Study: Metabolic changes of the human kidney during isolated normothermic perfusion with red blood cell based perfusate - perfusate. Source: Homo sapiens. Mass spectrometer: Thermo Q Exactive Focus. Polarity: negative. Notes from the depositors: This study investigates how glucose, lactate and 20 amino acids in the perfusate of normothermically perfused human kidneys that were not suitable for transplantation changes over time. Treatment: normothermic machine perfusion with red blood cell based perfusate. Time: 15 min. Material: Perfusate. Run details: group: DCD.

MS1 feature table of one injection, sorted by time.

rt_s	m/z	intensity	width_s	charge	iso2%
1272	96.977	1.4e5	3	-	-
1272	125.900	3.0e4	4	-	-
1276	96.977	1.3e5	2	-	-
1278	162.893	3.3e4	248	-	-
1279	370.061	1.5e5	205	1	-
1281	96.977	1.4e5	5	-	-
1282	234.872	3.0e4	157	-	-
1283	96.977	1.5e5	3	-	-
1284	144.975	7.1e4	250	-	-
1285	140.986	4.3e4	14	-	-
1287	96.985	4.2e4	259	-	-
1287	96.977	1.4e5	3	-	-
1290	308.060	1.1e5	211	-	-
1290	96.977	1.3e5	7	-	-
1291	188.966	3.4e4	202	-	-
1295	125.900	3.3e4	5	-	-
1295	118.005	3.9e4	180	-	-
1297	76.970	1.4e5	6	-	-
1302	96.977	1.3e5	12	-	-
1305	237.871	3.3e4	148	-	-
1307	96.977	1.3e5	5	-	-
1307	324.052	6.1e4	156	-	-
1308	140.986	4.5e4	22	-	-
1309	174.956	6.8e4	8	-	-
1309	98.967	7.0e4	172	-	-
1311	76.970	1.4e5	18	-	-
1311	114.934	1.3e5	245	-	-
1313	96.977	1.2e5	5	-	-
1315	206.163	3.0e4	144	-	-
1317	96.977	1.3e5	15	-	-
1319	174.956	4.8e4	4	-	-
1321	161.072	3.1e4	198	-	-
1322	468.030	5.4e4	163	-	-
1324	171.831	4.2e4	102	-	-
1324	125.900	3.0e4	8	-	-
1324	76.970	1.4e5	62	-	-
1324	174.956	3.8e4	6	-	-
1324	336.898	6.0e4	173	-	-
1325	316.890	6.5e4	165	-	-
1326	174.955	4.2e4	24	-	-
1327	118.927	8.3e4	244	-	-
1329	174.956	3.3e4	13	-	-
1332	140.986	4.7e4	29	-	-
1336	96.977	1.2e5	11	-	-
1341	163.008	3.3e4	163	-	-
1342	169.834	8.7e4	103	-	-
1342	141.011	3.3e4	2	-	-
1343	201.123	6.8e4	175	-	-
1343	140.986	3.8e4	2	-	-
1345	96.977	1.2e5	6	-	-
1345	140.986	4.0e4	4	-	-
1351	96.977	1.2e5	4	-	-
1351	175.124	5.5e4	125	-	-
1351	394.868	3.6e4	89	-	-
1352	172.088	9.7e4	163	-	-
1352	196.853	3.9e4	92	-	-
1352	192.078	3.8e4	133	-	-
1353	205.160	1.8e5	173	-	-
1353	123.022	3.2e4	36	-	-
1353	199.170	7.3e4	369	-	-
1354	257.939	3.4e4	140	-	-
1355	275.935	3.5e4	93	-	-
1357	140.986	4.2e4	12	-	-
1358	119.061	6.5e4	148	-	-
1358	159.075	6.4e4	111	-	-
1358	293.176	3.3e4	116	-	-
1358	137.892	3.2e4	83	-	-
1358	349.074	1.8e5	127	1	-
1358	322.055	1.5e5	157	-	-
1358	276.932	1.3e5	121	-	-
1358	210.088	1.3e5	116	-	-
1358	269.249	6.2e4	111	-	-
1359	198.954	6.8e4	140	-	-
1359	270.088	6.7e4	127	-	-
1359	214.859	5.1e4	88	-	-
1359	125.900	3.2e4	8	-	-
1359	96.977	1.2e5	4	-	-
1361	339.200	4.8e4	128	-	-
1362	150.112	3.4e4	93	-	-
1363	129.092	7.0e4	261	-	-
1363	214.047	3.9e4	175	-	-
1363	158.939	1.1e5	316	-	-
1363	194.856	4.2e4	100	-	-
1363	140.986	3.9e4	4	-	-
1363	282.252	3.3e4	99	-	-
1363	404.014	7.4e4	144	-	-
1363	325.184	7.4e4	127	-	-
1363	294.831	3.3e4	87	-	-
1366	134.973	8.9e4	154	-	-
1366	116.010	5.1e4	124	-	-
1366	215.138	3.6e4	152	-	-
1366	141.067	3.1e4	93	-	-
1367	96.977	1.1e5	6	-	-
1367	209.130	4.7e4	70	-	-
1367	180.078	4.4e4	123	-	-
1367	137.072	4.9e4	126	-	-
1368	183.097	6.8e4	98	-	-
1368	298.913	3.7e4	75	-	-
1369	171.139	1.1e5	645	-	-
1369	125.900	3.0e4	8	-	-
1369	339.927	3.3e4	78	-	-
1369	357.937	4.8e4	46	-	-
1371	123.056	2.3e5	118	-	-
1371	101.061	1.1e5	187	-	-
1371	140.986	4.3e4	17	-	-
1371	219.175	1.0e5	176	-	-
1371	146.025	5.5e4	135	-	-
1371	164.091	4.2e4	121	-	-
1372	135.093	9.4e4	98	-	-
1372	245.895	3.7e4	62	-	-
1372	206.942	2.5e5	145	-	-
1372	248.973	2.3e5	173	-	-
1372	221.104	1.6e5	116	-	-
1372	151.051	1.6e5	138	-	-
1372	161.913	1.4e5	103	-	-
1372	217.854	1.1e5	95	-	-
1372	87.045	9.0e4	195	-	-
1372	132.900	6.7e4	97	-	-
1372	235.120	4.6e4	100	-	-
1372	194.093	4.2e4	128	-	-
1372	371.055	3.1e4	65	-	-
1373	178.963	3.6e4	135	-	-
1373	279.233	3.1e4	93	-	-
1374	258.921	4.3e4	96	-	-
1374	257.240	3.9e4	116	-	-
1374	160.935	4.8e4	53	-	-
1375	161.108	8.8e4	133	-	-
1375	167.837	7.2e4	104	-	-
1375	101.981	3.2e4	66	-	-
1375	134.865	8.0e4	111	-	-
1375	228.205	3.2e4	111	-	-
1376	160.954	7.2e4	130	-	-
1377	187.107	1.9e5	175	-	-
1377	141.924	3.6e4	77	-	-
1377	281.249	1.5e5	116	-	-
1377	84.009	1.2e5	127	-	-
1377	158.956	7.9e4	122	-	-
1377	96.986	7.8e4	147	-	-
1377	125.900	3.1e4	5	-	-
1377	243.899	9.1e4	79	-	-
1377	176.984	8.9e4	249	-	-
1377	311.168	7.5e4	144	-	-
1377	123.989	6.5e4	219	-	-
1378	132.868	1.4e5	122	-	-
1378	135.895	1.3e5	102	-	-
1378	81.046	1.0e5	108	-	-
1378	86.000	9.4e4	107	-	-
1378	248.080	4.4e4	5	2	-
1378	131.061	4.0e4	113	-	-
1379	146.966	2.5e5	54	-	-
1379	253.217	1.2e5	126	-	-
1379	145.077	1.0e5	143	-	-
1379	227.202	2.1e5	145	-	-
1379	319.152	4.1e4	93	-	-
1380	115.076	9.1e4	201	-	-
1380	214.135	2.5e5	190	-	-
1380	241.217	1.2e5	126	-	-
1380	111.020	1.0e5	184	-	-
1380	189.140	8.8e4	140	-	-
1380	150.075	4.0e4	101	-	-
1380	126.905	3.5e4	142	-	-
1392	76.970	4.1e4	8	-	-
1398	96.977	3.2e4	6	-	-
1410	96.977	4.1e4	11	-	-
1414	322.055	1.2e5	30	1	35
1418	357.937	3.7e4	21	1	-
1419	123.902	5.0e4	19	-	-
1419	132.923	3.0e4	18	-	-
1420	133.066	1.6e5	18	1	-
1420	160.935	7.5e4	16	-	-
1420	158.939	6.7e4	16	-	-
1420	115.921	5.9e4	16	-	-
1420	147.946	3.3e4	19	-	-
1420	86.000	1.1e5	16	-	-
1420	114.936	6.9e4	12	-	-
1420	81.046	5.6e4	33	-	-
1420	316.890	5.2e4	17	1	10
1420	221.874	3.4e4	15	-	-
1421	96.977	5.1e4	11	-	-
1421	124.984	4.4e4	14	-	-
1422	201.906	1.0e5	16	-	-
1422	162.914	8.0e4	7	-	-
1422	295.831	5.7e4	16	-	-
1422	350.077	3.3e4	17	-	-
1422	114.934	2.4e5	16	-	-
1422	404.014	1.9e5	16	-	-
1422	214.859	1.1e5	16	-	-
1422	394.868	3.6e4	17	1	17
1422	256.846	3.4e4	15	-	-
1424	218.852	6.0e4	16	1	-
1424	234.820	3.9e4	14	-	-
1424	217.854	2.5e5	16	-	-
1424	118.927	1.6e5	16	-	-
1424	316.779	1.2e5	13	1	12
1424	159.919	3.6e4	16	-	-
1425	220.179	3.2e4	41	-	-
1427	405.015	4.2e4	16	-	-
1427	156.921	3.0e4	17	-	-
1429	294.831	2.2e5	16	-	-
1429	76.970	7.1e4	38	-	-
1429	132.900	5.7e4	15	-	-
1429	219.175	2.0e5	42	-	-
1429	135.093	4.8e4	27	-	-
1429	187.051	8.9e4	44	-	-
1430	96.977	5.4e4	4	-	-
1431	95.980	8.4e4	45	-	-
1432	136.892	2.8e5	15	-	-
1432	305.082	2.0e5	3	1	9
1432	149.108	1.7e5	36	1	-
1432	151.040	1.7e5	3	1	-
1432	229.051	1.2e5	3	1	-
1432	137.024	1.1e5	3	-	-
1432	135.895	9.9e4	15	-	-
1432	109.041	8.1e4	17	-	-
1432	117.004	8.0e4	28	1	-
1432	152.035	8.0e4	24	-	-
1432	87.045	7.8e4	17	-	-
1432	101.061	7.4e4	19	-	-
1432	138.013	6.3e4	24	-	-
1432	123.056	6.2e4	18	-	-
1432	197.061	6.1e4	3	1	-
1432	83.025	5.8e4	15	-	-
1432	86.025	4.9e4	3	-	-
1432	129.056	4.8e4	17	-	-
1432	115.076	4.6e4	18	-	-
1432	397.108	4.3e4	3	1	-
1432	118.030	4.2e4	3	-	-
1432	149.061	4.1e4	3	-	-
1432	381.113	3.6e4	3	-	-
1432	243.066	3.4e4	3	-	-
1432	227.072	3.3e4	3	-	-
1432	138.020	3.2e4	21	-	-
1432	111.020	3.1e4	16	-	-
1432	232.925	6.9e4	3	-	-
1432	154.947	5.8e4	3	-	-
1432	289.087	4.3e4	3	1	-
1432	174.954	3.4e4	6	-	-
1432	232.979	3.0e4	2	-	-
1437	133.066	1.4e5	6	-	-
1437	124.984	4.1e4	6	-	-
1437	177.909	3.1e4	6	-	-
1441	243.899	2.5e5	3	-	-
1441	245.895	9.7e4	3	-	-
1441	244.897	7.4e4	6	-	-
1446	248.893	4.2e4	5	-	-
1447	286.078	5.6e4	17	1	9
1449	186.104	3.6e4	14	1	-
1449	244.897	1.7e5	18	1	-
1449	255.233	1.6e5	17	1	2
1449	146.966	1.6e5	18	-	-
1449	116.928	1.5e5	14	-	-
1449	161.914	1.5e5	18	-	-
1449	349.074	1.3e5	17	1	8
1449	346.099	1.0e5	17	1	7
1449	283.264	9.9e4	17	1	3
1449	119.035	8.1e4	17	1	13
1449	94.981	5.8e4	13	-	-
1449	141.017	4.2e4	16	-	-
1449	73.029	3.5e4	8	1	-
1449	82.030	3.1e4	6	-	-
1449	124.984	3.0e4	18	-	-
1449	219.175	3.0e4	17	1	-
1450	155.002	2.4e5	18	-	-
1457	73.029	3.3e4	9	-	-
1471	116.929	8.9e4	3	-	-
1471	133.066	4.8e4	3	1	-
1471	245.895	1.7e5	4	-	-
1473	155.002	1.3e5	3	-	-
1477	245.895	1.3e5	2	-	-
1477	244.897	7.7e4	2	1	6
1477	146.966	4.3e4	2	-	-
1477	161.914	3.6e4	2	-	-
1481	244.897	6.7e4	2	-	-
1481	146.966	3.5e4	2	-	-
1481	161.913	3.1e4	2	-	-
1485	245.895	1.4e5	2	1	16
1485	212.075	1.3e5	2	1	-
1485	244.897	8.9e4	2	1	5
1485	155.002	8.5e4	2	-	-
1485	255.233	4.0e4	2	1	-
1485	349.074	3.8e4	2	-	-
1485	146.966	3.7e4	2	-	-
1490	243.899	2.9e5	2	-	-
1490	245.895	1.1e5	2	-	-
1490	212.075	9.5e4	2	1	-
1490	244.897	7.0e4	2	-	-
1490	155.002	5.6e4	2	-	-
1497	248.973	1.1e5	3	1	-
1497	212.075	5.8e4	3	1	-
